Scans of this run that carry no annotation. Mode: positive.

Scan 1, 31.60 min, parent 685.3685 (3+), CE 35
(962.659, 24)|(961.841, 88)|(905.327, 40)|(862.337, 65)|(853.895, 35)|(806.248, 83)|(796.333, 89)|(641.686, 100)|(635.726, 54)|(332.190, 22)

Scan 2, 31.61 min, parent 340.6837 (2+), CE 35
(591.416, 72)|(543.299, 12)|(533.377, 76)|(478.319, 19)|(446.326, 100)|(331.768, 89)|(282.285, 38)|(235.030, 50)|(207.118, 21)|(119.946, 15)

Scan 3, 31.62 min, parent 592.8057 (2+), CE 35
(1038.607, 22)|(937.574, 21)|(809.519, 13)|(692.422, 27)|(691.420, 100)|(584.204, 67)|(576.078, 11)|(575.311, 12)|(495.382, 17)|(494.344, 96)

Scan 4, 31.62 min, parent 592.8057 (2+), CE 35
(1038.635, 20)|(938.600, 13)|(937.518, 21)|(692.412, 33)|(691.404, 100)|(585.069, 17)|(584.193, 90)|(575.584, 18)|(495.394, 30)|(494.344, 91)

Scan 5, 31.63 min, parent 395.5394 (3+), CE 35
(519.873, 15)|(510.883, 4)|(494.429, 4)|(489.296, 5)|(469.294, 4)|(383.922, 100)|(378.152, 5)|(374.474, 3)|(337.352, 6)

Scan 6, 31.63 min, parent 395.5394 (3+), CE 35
(519.993, 14)|(511.035, 5)|(489.626, 6)|(469.452, 5)|(389.587, 3)|(383.999, 100)|(378.167, 4)|(374.552, 3)|(346.659, 3)|(337.239, 3)

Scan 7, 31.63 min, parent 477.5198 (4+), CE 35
(796.366, 16)|(592.657, 100)|(586.715, 14)|(583.470, 3)|(575.187, 5)|(555.121, 12)|(531.333, 26)|(468.831, 3)

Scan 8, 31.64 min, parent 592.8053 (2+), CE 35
(1038.632, 20)|(937.553, 15)|(809.489, 12)|(692.469, 24)|(691.344, 98)|(584.577, 32)|(583.903, 32)|(575.628, 17)|(495.414, 18)|(494.395, 100)

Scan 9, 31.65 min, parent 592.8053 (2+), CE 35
(1038.576, 19)|(937.558, 22)|(809.477, 14)|(692.404, 35)|(691.402, 100)|(584.549, 48)|(583.884, 44)|(575.621, 15)|(495.364, 23)|(494.350, 99)

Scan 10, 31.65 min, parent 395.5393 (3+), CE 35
(519.845, 14)|(511.080, 6)|(494.368, 4)|(489.345, 6)|(469.374, 5)|(383.918, 100)|(378.258, 5)|(374.489, 5)|(346.609, 4)|(337.271, 4)

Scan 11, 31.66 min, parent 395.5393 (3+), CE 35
(520.033, 15)|(511.081, 4)|(489.474, 5)|(469.463, 3)|(384.031, 100)|(378.257, 4)|(374.599, 6)|(337.387, 4)

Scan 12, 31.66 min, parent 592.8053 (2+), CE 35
(1038.582, 22)|(938.523, 13)|(937.528, 20)|(692.452, 37)|(691.428, 95)|(585.070, 23)|(584.200, 77)|(575.490, 18)|(495.322, 25)|(494.376, 100)

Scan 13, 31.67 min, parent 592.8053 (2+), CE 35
(1038.585, 20)|(937.526, 24)|(809.547, 12)|(692.461, 32)|(691.399, 98)|(585.003, 12)|(584.169, 77)|(520.013, 12)|(495.427, 22)|(494.348, 100)

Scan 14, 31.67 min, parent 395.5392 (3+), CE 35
(519.943, 15)|(510.840, 6)|(494.452, 3)|(489.326, 6)|(469.510, 6)|(383.947, 100)|(378.374, 6)|(374.612, 4)|(346.630, 4)|(337.215, 5)

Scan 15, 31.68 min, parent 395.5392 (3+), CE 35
(520.108, 16)|(511.129, 4)|(489.489, 5)|(469.565, 5)|(384.070, 100)|(378.412, 6)|(374.735, 4)|(346.760, 3)|(337.237, 3)

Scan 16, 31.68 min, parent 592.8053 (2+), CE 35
(1038.662, 19)|(937.547, 18)|(738.452, 11)|(692.456, 35)|(691.400, 91)|(584.607, 76)|(583.971, 38)|(575.516, 17)|(495.392, 28)|(494.394, 100)

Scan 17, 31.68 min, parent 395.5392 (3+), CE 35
(520.179, 13)|(511.209, 4)|(489.666, 4)|(389.607, 6)|(384.167, 100)|(378.555, 4)|(346.875, 3)|(337.502, 5)

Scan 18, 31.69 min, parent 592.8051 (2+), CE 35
(1038.584, 20)|(938.639, 13)|(937.538, 21)|(692.408, 36)|(691.382, 94)|(585.149, 15)|(584.191, 75)|(575.242, 15)|(495.377, 28)|(494.353, 100)

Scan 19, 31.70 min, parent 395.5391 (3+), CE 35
(520.276, 13)|(511.332, 5)|(489.677, 4)|(469.657, 4)|(389.643, 8)|(384.171, 100)|(378.478, 4)|(374.787, 3)|(337.522, 4)

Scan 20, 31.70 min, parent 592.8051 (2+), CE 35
(1039.654, 34)|(938.580, 30)|(810.490, 20)|(693.488, 28)|(692.421, 100)|(691.402, 62)|(585.047, 79)|(584.425, 72)|(495.369, 86)|(494.362, 99)

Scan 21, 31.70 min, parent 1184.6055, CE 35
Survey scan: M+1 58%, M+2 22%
(1167.648, 100)|(1166.653, 84)|(1069.707, 57)|(1038.590, 59)|(1020.583, 26)|(937.619, 49)|(828.478, 29)|(810.460, 39)|(809.504, 35)|(691.432, 86)

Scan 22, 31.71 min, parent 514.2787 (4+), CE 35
(796.346, 10)|(642.724, 4)|(641.696, 100)|(635.809, 15)|(632.455, 5)|(604.052, 11)|(537.845, 4)|(505.826, 4)|(494.238, 3)

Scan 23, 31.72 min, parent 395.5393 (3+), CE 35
(520.138, 13)|(511.153, 3)|(489.586, 5)|(469.630, 4)|(389.650, 7)|(384.132, 100)|(374.722, 3)|(346.878, 4)

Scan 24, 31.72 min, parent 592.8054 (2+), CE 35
(1039.655, 23)|(938.578, 29)|(693.448, 20)|(692.398, 87)|(691.441, 66)|(585.585, 18)|(584.670, 100)|(520.453, 17)|(495.387, 68)|(494.390, 90)

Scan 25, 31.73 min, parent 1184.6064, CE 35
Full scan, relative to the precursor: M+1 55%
(1167.644, 100)|(1166.689, 87)|(1069.680, 61)|(1038.604, 60)|(1020.545, 27)|(937.602, 37)|(828.561, 30)|(810.504, 31)|(809.536, 30)|(691.421, 97)

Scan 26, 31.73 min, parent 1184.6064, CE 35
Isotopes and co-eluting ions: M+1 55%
(1168.658, 41)|(1167.615, 100)|(1166.631, 66)|(1069.645, 45)|(1038.594, 51)|(937.581, 41)|(810.541, 32)|(809.552, 25)|(692.502, 27)|(691.397, 83)

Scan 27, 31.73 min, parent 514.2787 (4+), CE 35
(1989.526, 3)|(796.279, 8)|(641.733, 100)|(635.764, 14)|(632.342, 4)|(603.979, 7)|(538.008, 4)

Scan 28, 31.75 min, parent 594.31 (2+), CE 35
(1039.618, 21)|(938.608, 28)|(693.454, 23)|(692.375, 81)|(691.399, 56)|(584.661, 100)|(575.825, 16)|(520.430, 17)|(495.383, 65)|(494.333, 72)

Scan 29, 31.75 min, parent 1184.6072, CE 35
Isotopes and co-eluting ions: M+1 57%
(1167.630, 100)|(1166.631, 77)|(1069.615, 55)|(1038.617, 55)|(1020.571, 20)|(937.617, 48)|(828.453, 20)|(810.558, 41)|(809.505, 23)|(691.459, 74)

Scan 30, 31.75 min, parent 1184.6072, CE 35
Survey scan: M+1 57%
(1168.730, 50)|(1167.608, 100)|(1166.631, 59)|(1069.609, 58)|(1039.687, 27)|(1038.575, 52)|(937.593, 43)|(828.468, 28)|(810.486, 46)|(691.378, 89)

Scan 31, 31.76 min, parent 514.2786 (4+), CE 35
(796.708, 4)|(796.097, 6)|(641.700, 100)|(635.653, 15)|(632.481, 5)|(604.025, 11)|(537.898, 5)|(505.795, 4)

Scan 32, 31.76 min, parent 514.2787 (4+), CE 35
(1984.675, 4)|(1972.049, 5)|(1937.108, 4)|(796.224, 12)|(642.507, 6)|(641.638, 100)|(635.657, 15)|(632.224, 5)|(604.004, 10)|(537.777, 4)

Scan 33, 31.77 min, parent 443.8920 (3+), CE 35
(591.124, 100)|(582.143, 75)|(517.560, 26)|(509.015, 12)|(508.367, 24)|(483.499, 7)|(474.082, 15)|(394.384, 10)|(388.398, 11)|(378.977, 8)

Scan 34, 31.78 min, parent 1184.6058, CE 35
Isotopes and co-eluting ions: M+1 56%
(1168.706, 37)|(1167.667, 100)|(1166.630, 57)|(1069.635, 43)|(1039.710, 23)|(1038.588, 40)|(937.530, 34)|(810.526, 33)|(809.509, 25)|(691.461, 65)

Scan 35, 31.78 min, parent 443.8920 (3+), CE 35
(591.950, 10)|(591.101, 100)|(582.966, 7)|(582.137, 62)|(517.593, 30)|(508.530, 26)|(474.006, 14)|(428.167, 7)|(388.499, 11)|(385.052, 6)

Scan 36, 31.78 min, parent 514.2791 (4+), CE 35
(1995.456, 21)|(1981.690, 5)|(1920.982, 4)|(796.312, 12)|(642.303, 4)|(641.612, 100)|(635.697, 17)|(603.895, 11)|(537.857, 5)|(505.726, 3)

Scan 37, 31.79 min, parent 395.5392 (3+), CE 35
(520.429, 14)|(511.434, 4)|(489.760, 4)|(469.700, 4)|(389.954, 12)|(384.295, 100)|(378.584, 4)|(337.534, 3)

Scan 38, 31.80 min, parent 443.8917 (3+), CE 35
(591.086, 100)|(582.124, 71)|(577.181, 11)|(517.579, 24)|(508.601, 35)|(483.504, 12)|(473.995, 18)|(394.527, 6)|(388.375, 12)|(385.166, 6)

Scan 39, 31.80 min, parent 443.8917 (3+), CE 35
(592.007, 7)|(591.121, 100)|(582.963, 7)|(582.139, 53)|(577.054, 10)|(517.577, 26)|(508.610, 27)|(483.518, 11)|(473.942, 11)|(385.108, 7)

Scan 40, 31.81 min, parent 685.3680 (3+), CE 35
(1982.242, 29)|(961.879, 86)|(905.443, 48)|(862.285, 54)|(853.803, 39)|(806.644, 53)|(805.985, 47)|(796.240, 59)|(641.779, 100)|(635.518, 31)

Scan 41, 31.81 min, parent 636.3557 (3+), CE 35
(888.749, 31)|(888.071, 27)|(862.340, 48)|(797.313, 11)|(796.321, 43)|(732.663, 26)|(592.635, 19)|(575.376, 100)|(569.626, 30)|(531.269, 40)

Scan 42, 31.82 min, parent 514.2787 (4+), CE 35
(1991.093, 6)|(1986.286, 7)|(1976.115, 6)|(1874.600, 7)|(796.704, 5)|(796.094, 7)|(641.624, 100)|(635.574, 12)|(603.998, 9)|(505.702, 6)

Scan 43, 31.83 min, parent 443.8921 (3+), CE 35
(591.115, 100)|(582.085, 73)|(577.078, 8)|(517.990, 8)|(517.378, 21)|(508.516, 30)|(483.473, 10)|(474.034, 17)|(394.372, 7)|(388.391, 13)

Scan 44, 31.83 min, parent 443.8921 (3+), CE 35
(592.040, 7)|(591.110, 100)|(582.626, 30)|(581.956, 39)|(517.529, 24)|(508.588, 26)|(483.317, 8)|(474.521, 7)|(388.442, 12)|(379.260, 7)

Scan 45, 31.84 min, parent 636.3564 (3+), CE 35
(888.369, 96)|(862.332, 93)|(853.823, 22)|(831.833, 28)|(796.341, 81)|(732.740, 47)|(592.646, 23)|(575.250, 100)|(569.470, 34)|(531.229, 68)

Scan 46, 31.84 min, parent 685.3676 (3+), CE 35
(1983.850, 27)|(961.868, 74)|(905.357, 41)|(862.313, 50)|(853.817, 27)|(806.278, 91)|(796.844, 48)|(796.064, 39)|(641.728, 100)|(635.753, 45)

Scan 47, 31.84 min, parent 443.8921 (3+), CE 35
(592.107, 14)|(591.133, 100)|(583.076, 11)|(582.147, 64)|(517.519, 24)|(508.574, 25)|(483.504, 12)|(473.846, 11)|(394.475, 10)|(388.390, 11)

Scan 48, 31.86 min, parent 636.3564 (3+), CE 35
(888.343, 60)|(862.738, 48)|(862.101, 29)|(853.802, 15)|(796.216, 61)|(732.464, 27)|(592.952, 19)|(575.331, 100)|(569.500, 27)|(531.273, 72)

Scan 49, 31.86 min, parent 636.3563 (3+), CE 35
(888.295, 69)|(862.273, 62)|(853.617, 11)|(831.668, 23)|(796.252, 59)|(732.622, 36)|(592.593, 21)|(575.265, 100)|(569.622, 26)|(531.242, 42)

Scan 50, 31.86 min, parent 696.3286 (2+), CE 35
(1244.515, 17)|(1143.548, 15)|(945.432, 81)|(927.521, 16)|(844.432, 25)|(833.494, 100)|(678.406, 99)|(559.297, 67)|(541.265, 17)|(447.316, 44)

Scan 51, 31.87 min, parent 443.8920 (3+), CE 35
(592.095, 13)|(591.128, 100)|(582.976, 8)|(582.153, 49)|(517.560, 26)|(508.607, 24)|(474.031, 12)|(394.453, 7)|(388.445, 10)|(385.309, 8)

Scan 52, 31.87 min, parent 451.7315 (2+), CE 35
(771.512, 4)|(770.513, 100)|(657.439, 17)|(528.392, 5)|(443.120, 11)|(385.671, 4)|(246.257, 3)|(132.930, 3)

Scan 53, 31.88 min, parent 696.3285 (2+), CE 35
(1244.542, 12)|(945.378, 71)|(844.430, 29)|(833.442, 100)|(757.492, 15)|(678.353, 90)|(559.264, 71)|(548.410, 15)|(541.313, 27)|(447.228, 49)

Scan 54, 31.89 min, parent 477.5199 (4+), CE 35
(1888.325, 5)|(796.361, 17)|(630.957, 3)|(592.601, 100)|(586.602, 14)|(569.416, 4)|(554.920, 14)|(531.273, 28)|(468.915, 4)

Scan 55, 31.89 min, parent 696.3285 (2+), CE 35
(1106.477, 14)|(945.406, 71)|(844.435, 29)|(833.414, 94)|(678.531, 100)|(613.917, 17)|(559.266, 71)|(548.429, 20)|(541.336, 20)|(447.321, 41)

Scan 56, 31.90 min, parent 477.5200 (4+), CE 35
(796.697, 7)|(796.045, 15)|(593.317, 5)|(592.543, 100)|(586.607, 17)|(583.267, 3)|(575.467, 4)|(554.938, 13)|(531.243, 33)|(468.916, 3)

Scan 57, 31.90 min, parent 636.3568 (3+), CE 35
(888.322, 80)|(862.333, 65)|(854.005, 17)|(831.573, 26)|(796.303, 74)|(732.762, 37)|(592.527, 18)|(575.230, 100)|(569.520, 40)|(531.222, 73)

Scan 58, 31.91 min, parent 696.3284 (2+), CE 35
(1143.564, 13)|(1106.548, 13)|(945.426, 76)|(844.409, 26)|(833.416, 100)|(678.392, 97)|(559.252, 67)|(548.371, 15)|(541.371, 15)|(447.300, 40)

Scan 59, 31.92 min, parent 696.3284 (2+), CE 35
(1106.459, 15)|(945.436, 73)|(927.450, 12)|(844.410, 27)|(833.411, 100)|(678.536, 93)|(559.306, 71)|(548.337, 19)|(541.321, 19)|(447.240, 43)

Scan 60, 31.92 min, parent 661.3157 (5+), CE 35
(789.626, 100)|(785.077, 62)|(780.813, 24)|(764.342, 26)|(762.631, 36)|(759.892, 55)|(651.190, 50)|(649.235, 25)|(631.793, 28)|(628.386, 36)

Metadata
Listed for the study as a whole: food metagenome, blank sample
MS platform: LTQ-FT (Thermo Fisher Scientific)
Run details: food: Yogurt; organism: food metagenome
Dataset: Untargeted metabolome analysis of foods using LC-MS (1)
